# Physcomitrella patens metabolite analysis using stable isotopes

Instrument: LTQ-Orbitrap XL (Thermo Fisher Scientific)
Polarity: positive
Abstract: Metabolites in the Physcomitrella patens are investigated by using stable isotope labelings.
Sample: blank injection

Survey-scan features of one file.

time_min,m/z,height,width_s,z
55.31,594.582,2.1e4,63,-
55.31,580.566,1.6e4,79,1
55.31,566.551,1.4e4,47,-
56.01,504.322,3.7e4,19,1
56.01,558.407,1.8e4,16,-
56.01,682.460,1.5e4,29,-
56.10,696.475,3.4e4,35,1
56.10,821.539,1.8e4,149,1
56.10,867.264,1.6e4,40,-
56.15,710.491,3.5e4,32,1
56.15,394.244,2.0e4,516,-
56.15,1088.322,1.5e4,80,-
56.24,614.179,3.0e4,19,1
56.28,496.473,1.6e4,32,-
56.51,329.157,1.4e4,46,-
56.55,1086.324,1.7e4,90,-
56.55,941.283,1.4e4,78,-
56.60,425.215,2.0e4,56,-
56.60,455.225,1.8e4,48,-
56.64,864.267,6.1e4,80,-
56.64,938.286,5.0e4,86,1
56.64,791.248,3.6e4,75,-
56.64,443.225,1.8e4,59,-
56.64,449.360,1.8e4,54,1
56.69,866.264,2.6e4,83,-
56.69,1013.305,2.6e4,93,1
56.69,1087.324,1.8e4,85,-
56.69,397.183,1.7e4,56,-
56.69,513.267,1.5e4,46,-
56.69,295.152,1.4e4,59,-
56.73,144.982,2.5e5,22,1
56.73,518.339,2.9e4,22,1
56.73,483.257,1.7e4,35,-
56.73,385.183,1.7e4,46,-
56.73,532.355,1.7e4,19,-
56.73,439.230,1.6e4,38,-
56.73,797.162,1.5e4,46,-
56.73,499.252,1.4e4,59,-
56.73,467.262,1.4e4,24,-
56.78,481.817,3.2e4,26,-
56.78,417.369,3.1e4,11,-
56.78,244.191,3.0e4,15,-
56.78,694.496,2.7e4,48,1
56.78,871.180,1.7e4,32,1
56.78,367.173,1.5e4,27,-
56.78,945.199,1.4e4,30,1
56.82,490.817,5.5e4,12,-
56.82,527.849,4.1e4,21,-
56.86,184.985,2.8e6,7,-
56.86,467.801,7.4e4,9,-
56.86,508.827,4.8e4,9,-
